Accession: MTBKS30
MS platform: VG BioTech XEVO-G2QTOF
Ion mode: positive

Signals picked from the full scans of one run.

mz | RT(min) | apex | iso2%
182.965 | 14.27 | 1.7e2 | -
169.978 | 14.27 | 1.5e2 | -
110.017 | 14.27 | 1.2e2 | -
171.991 | 14.27 | 1.2e2 | -
182.958 | 14.28 | 2.7e2 | -
164.949 | 14.28 | 1.4e2 | -
96.961 | 14.28 | 2.9e2 | -
161.968 | 14.29 | 1.5e2 | -
258.884 | 14.29 | 1.2e2 | -
146.932 | 14.30 | 1.4e2 | -
145.953 | 14.30 | 1.7e2 | -
157.998 | 14.31 | 2.0e2 | -
213.923 | 14.31 | 1.3e2 | -
164.946 | 14.32 | 1.4e2 | -
139.963 | 14.33 | 3.1e2 | -
142.964 | 14.33 | 2.4e2 | -
136.950 | 14.34 | 2.0e2 | -
107.950 | 14.37 | 3.4e2 | -
154.968 | 14.38 | 1.3e2 | -
140.997 | 14.38 | 1.2e2 | -
156.963 | 14.39 | 1.9e2 | -
130.005 | 14.39 | 1.4e2 | -
236.935 | 14.39 | 1.2e2 | -
97.970 | 14.40 | 2.2e2 | -
164.948 | 14.40 | 1.5e2 | -
154.962 | 14.41 | 1.3e2 | -
159.960 | 14.41 | 2.4e2 | -
142.957 | 14.43 | 2.0e2 | -
187.968 | 14.44 | 1.3e2 | -
145.928 | 14.44 | 3.6e2 | -
106.991 | 14.44 | 2.2e2 | -
154.966 | 14.44 | 1.3e2 | -
107.947 | 14.45 | 2.3e2 | -
100.933 | 14.45 | 1.3e2 | -
139.959 | 14.45 | 1.3e2 | -
156.967 | 14.47 | 2.8e2 | -
213.922 | 14.47 | 1.2e2 | -
171.991 | 14.48 | 1.7e2 | -
128.968 | 14.48 | 1.4e2 | -
136.947 | 14.48 | 1.3e2 | -
